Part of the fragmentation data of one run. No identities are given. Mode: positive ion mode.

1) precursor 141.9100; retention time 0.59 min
Product m/z	height (%)
140.032	56
124.042	42
124.031	53
123.964	32
123.044	21
123.030	52
118.965	13
117.023	76
113.055	16
113.044	55
112.044	39
104.958	26
103.959	37
103.054	27
102.011	100
100.956	81
98.956	19
98.096	13
95.016	25
68.045	16
59.934	10

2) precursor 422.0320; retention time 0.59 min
Product m/z	height (%)
376.056	12
339.031	25
329.352	11
309.083	14
291.030	25
291.012	18
290.019	32
273.005	37
263.090	12
255.002	24
250.013	17
248.996	36
224.986	12
214.020	16
210.999	12
209.000	17
208.986	15
204.977	14
198.981	40
191.997	17
189.984	26
185.982	15
172.993	13
164.962	17
162.961	12
156.004	12
155.994	11
136.061	100

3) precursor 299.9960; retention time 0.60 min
Product m/z	height (%)
285.102	12
283.046	12
282.050	7
281.065	7
281.053	10
262.022	10
262.000	8
260.000	7
258.990	100
256.065	7
254.037	9
240.981	16
230.996	14
215.000	42
214.988	11
213.981	11
212.985	61
211.971	8
196.975	12
194.973	23
184.004	6
168.993	9
166.983	15
166.970	7
141.046	6
126.000	7
123.041	11
98.951	8

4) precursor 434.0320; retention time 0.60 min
Product m/z	height (%)
390.071	28
377.013	13
336.026	12
334.991	15
329.048	28
321.018	13
319.024	11
318.026	20
318.011	39
290.013	14
283.049	19
276.033	24
275.034	100
274.025	62
262.002	43
256.017	31
253.986	13
243.996	29
238.984	13
235.981	18
234.977	17
229.003	23
212.000	31
202.002	13
189.982	37
166.003	45
141.995	12
136.063	15

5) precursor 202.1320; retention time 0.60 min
Product m/z	height (%)
188.045	5
185.989	14
184.021	4
183.024	7
165.074	14
160.995	4
160.957	5
157.058	5
146.114	4
141.998	35
141.967	9
141.956	9
128.104	4
123.967	5
123.124	7
120.976	8
112.117	4
112.035	11
103.094	7
102.091	100
97.969	8
85.964	5
84.959	6

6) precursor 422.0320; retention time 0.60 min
Product m/z	height (%)
377.046	30
376.079	32
376.047	32
339.024	36
337.041	34
337.010	32
336.034	46
319.046	31
303.015	57
293.024	37
292.992	28
291.996	41
291.022	35
290.026	44
289.069	52
273.013	49
250.014	62
248.011	33
230.996	30
226.031	30
225.013	38
209.000	92
198.975	39
165.977	41
157.990	43
155.993	38
137.986	28
136.061	100

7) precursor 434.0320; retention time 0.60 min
Product m/z	height (%)
390.079	17
345.006	14
336.022	24
329.045	17
319.013	18
318.025	26
318.012	52
275.330	17
275.033	100
274.035	26
274.018	47
273.014	15
262.002	18
258.025	13
256.017	37
247.014	21
243.992	29
239.998	19
230.009	14
212.003	15
204.007	13
200.980	18
191.995	37
190.997	23
189.983	33
186.972	14
166.005	22
136.065	21

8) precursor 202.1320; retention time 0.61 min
Product m/z	height (%)
202.134	5
184.992	12
184.059	6
168.022	5
166.006	4
165.082	5
164.904	6
163.009	19
161.991	11
160.994	13
160.002	10
159.117	8
158.999	4
156.022	6
146.117	12
143.084	5
142.947	5
141.996	17
140.990	5
122.956	8
114.090	4
103.093	6
102.093	100
97.967	11
95.048	5
87.041	4
68.046	5
58.062	5

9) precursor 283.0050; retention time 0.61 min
Product m/z	height (%)
268.983	4
268.080	14
267.001	5
257.075	20
242.037	9
241.076	7
240.061	10
239.060	100
222.047	4
213.081	16
197.012	8
195.071	60
184.007	17
157.991	25
141.995	20
140.988	10
139.979	12

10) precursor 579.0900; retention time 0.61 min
Product m/z	height (%)
451.053	22
450.059	100
406.065	13
356.060	7
346.041	5
345.031	5
333.028	7
319.020	9
318.005	8
315.015	6
303.031	7
302.057	7
292.031	7
275.031	7
274.023	11
268.014	34
252.989	5
249.995	8
248.993	35
247.010	5
234.000	7
230.008	7
207.988	7
191.010	5
189.979	6
179.968	5
154.905	15
136.066	9

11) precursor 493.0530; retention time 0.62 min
Product m/z	height (%)
313.003	4
312.004	34
286.021	7
275.034	7
269.016	15
268.014	100
250.000	4
205.007	5
196.005	5
165.996	5
155.974	10
151.010	9
140.986	6
122.976	9
112.956	6

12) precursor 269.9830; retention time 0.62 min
Product m/z	height (%)
252.104	5
252.031	5
232.997	5
190.021	5
189.004	5
187.998	7
186.987	4
185.985	68
184.980	6
183.989	5
157.989	12
142.995	11
141.996	75
140.004	5
139.980	10
137.064	100
136.062	92
125.999	9
124.992	5
99.950	5

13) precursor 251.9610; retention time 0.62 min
Product m/z	height (%)
215.110	20
214.009	24
212.964	45
212.002	31
211.076	21
210.025	19
210.009	18
209.040	26
190.020	16
184.967	100
184.002	27
182.973	18
170.009	23
169.991	18
168.995	33
168.972	55
168.015	29
167.991	23
166.979	52
166.954	89
166.943	17
165.996	34
141.998	35
139.058	50
138.989	25
136.064	65
126.002	24
119.041	21

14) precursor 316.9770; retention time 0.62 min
Product m/z	height (%)
299.043	12
299.007	17
298.040	34
280.028	73
279.014	66
275.006	16
255.020	21
252.034	18
243.042	13
234.026	22
230.979	49
226.987	41
210.966	13
202.002	20
200.970	13
199.999	100
198.992	22
184.002	16
158.012	26
157.988	22
156.980	11
141.996	55
140.985	16
139.980	46
136.998	17
136.989	30
124.993	42
81.057	16

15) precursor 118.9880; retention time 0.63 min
Product m/z	height (%)
102.011	24
95.048	34
93.027	17
92.024	94
91.055	100
65.013	24

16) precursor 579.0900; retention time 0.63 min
Product m/z	height (%)
452.050	7
451.062	39
450.059	100
432.098	7
406.087	7
406.064	14
403.906	9
401.936	11
350.038	8
335.407	11
318.018	13
312.008	9
302.050	7
297.016	8
292.036	19
290.015	9
275.030	8
274.033	9
269.019	17
268.012	17
262.008	18
260.010	8
253.006	8
248.993	30
247.015	8
234.984	9
190.974	9
136.060	33

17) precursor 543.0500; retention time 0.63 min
Product m/z	height (%)
451.972	15
411.027	7
409.915	5
371.073	23
368.068	6
315.996	7
314.005	6
298.993	30
296.999	7
283.050	10
279.984	10
278.981	58
277.974	7
270.955	5
268.023	8
268.005	16
252.009	5
250.979	17
240.986	7
238.976	100
236.990	10
228.974	7
227.975	12
226.976	21
226.037	6
185.964	7
167.958	8
86.093	5

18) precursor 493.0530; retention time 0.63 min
Product m/z	height (%)
313.005	7
312.005	32
303.008	5
286.025	7
269.016	10
268.014	100
165.995	7
155.973	6
151.009	7
148.992	5
140.987	5
112.957	12

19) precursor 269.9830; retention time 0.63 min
Product m/z	height (%)
252.102	7
231.041	4
228.980	5
225.040	8
213.093	5
189.012	11
186.986	11
185.985	77
184.975	7
183.992	7
183.972	5
183.024	5
159.988	5
157.991	8
141.996	66
137.064	100
136.062	97

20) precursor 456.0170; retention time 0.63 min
Product m/z	height (%)
325.014	19
324.000	12
308.000	25
307.000	56
305.992	14
297.008	18
288.991	39
285.005	86
283.996	100
279.009	14
266.993	15
265.991	28
263.010	15
254.990	19
252.983	12
249.994	28
238.997	12
238.977	16
237.991	67
236.996	16
229.987	95
212.983	25
211.978	57
209.997	28
200.982	14
195.981	16
183.982	48
182.980	14

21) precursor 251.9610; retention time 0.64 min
Product m/z	height (%)
215.110	44
214.112	18
214.028	14
214.015	26
213.007	16
212.983	13
212.955	34
212.002	40
211.017	16
210.999	14
210.984	14
207.023	19
192.982	15
184.967	33
169.991	17
169.072	14
168.997	31
168.013	30
166.981	59
166.953	30
162.075	17
141.994	62
138.985	13
136.061	100
132.060	13
126.000	32
119.044	17
110.990	23

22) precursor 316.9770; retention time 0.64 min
Product m/z	height (%)
299.010	49
298.041	29
280.027	43
279.017	52
275.018	16
258.023	17
256.031	15
255.015	41
252.030	27
230.983	33
226.989	18
213.009	13
202.004	18
200.974	18
200.001	100
198.994	35
182.996	16
174.997	18
164.986	16
157.991	23
155.006	19
141.994	44
139.980	37
138.003	15
136.992	43
125.996	12
124.989	22
81.060	14

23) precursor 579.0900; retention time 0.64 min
Product m/z	height (%)
526.922	15
499.338	13
489.974	18
468.932	14
451.064	37
450.079	19
450.054	100
407.066	13
406.939	22
406.075	45
358.035	14
355.968	15
344.881	14
319.016	16
312.059	13
303.008	14
301.062	14
292.991	23
292.045	22
291.951	16
286.009	13
275.036	42
273.990	17
268.016	24
266.017	17
249.000	40
190.987	15
134.981	16

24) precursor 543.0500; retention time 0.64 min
Product m/z	height (%)
460.051	27
375.981	21
371.086	20
371.044	45
363.976	32
339.052	23
337.946	17
335.034	19
324.992	20
317.004	30
309.075	31
308.952	23
300.979	22
298.998	34
285.907	23
270.066	20
267.996	31
262.970	23
250.975	25
242.017	21
239.978	23
238.977	100
221.038	28
209.010	40
197.969	27
194.986	27
154.017	38
123.974	28

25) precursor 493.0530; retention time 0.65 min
Product m/z	height (%)
441.801	6
337.966	4
314.006	4
312.003	37
302.999	7
285.105	7
269.017	12
268.014	100
165.997	9
155.978	5
151.011	4
148.987	5
141.995	4
112.958	5

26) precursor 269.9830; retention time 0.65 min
Product m/z	height (%)
252.103	7
252.028	4
229.988	5
229.086	5
225.126	5
225.031	8
186.985	5
185.984	36
155.974	6
141.994	43
138.068	5
137.064	100
136.062	77
123.986	4

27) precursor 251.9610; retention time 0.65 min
Product m/z	height (%)
233.033	26
215.110	43
214.986	18
214.018	20
213.994	17
212.998	57
212.983	47
212.001	60
211.017	18
210.992	21
209.039	16
184.991	27
184.967	40
180.990	17
169.990	19
168.994	100
168.969	25
168.015	20
166.982	82
166.956	23
164.034	17
158.978	19
141.994	18
140.991	19
139.064	19
136.060	94
124.994	21
95.048	21

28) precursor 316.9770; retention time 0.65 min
Product m/z	height (%)
299.034	19
299.009	56
298.037	43
280.023	38
279.016	79
275.005	23
257.984	23
257.063	33
256.998	28
255.022	28
252.031	50
226.991	40
213.005	18
201.999	23
201.041	19
199.999	100
184.007	17
183.001	30
158.995	19
157.986	39
156.980	25
156.012	20
154.999	16
141.995	41
139.982	19
137.999	16
124.991	18
81.058	21

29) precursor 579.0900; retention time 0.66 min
Product m/z	height (%)
518.867	34
516.989	43
504.935	33
493.221	27
491.048	27
481.916	25
451.047	56
429.924	29
421.020	25
419.925	44
413.922	66
379.006	100
373.957	79
341.021	26
324.024	40
315.956	28
303.033	32
303.020	42
291.014	56
290.053	27
285.974	33
275.035	27
274.029	26
268.016	51
249.994	28
248.980	35
232.070	32
207.002	36

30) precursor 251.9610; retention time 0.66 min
Product m/z	height (%)
233.105	14
215.121	14
215.110	56
214.109	36
212.984	88
211.985	16
211.050	15
211.013	19
210.992	33
194.971	24
193.079	21
184.993	18
170.030	14
170.014	16
169.994	18
168.993	80
167.983	21
166.979	100
166.952	14
141.998	19
141.045	14
138.987	17
137.980	18
136.062	62
123.950	13
122.992	26
119.035	14
110.988	14

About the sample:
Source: Lecanicillium psalliotae
Acquired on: Xevo TQ MS
Medium: oats
Strain: H35
Title: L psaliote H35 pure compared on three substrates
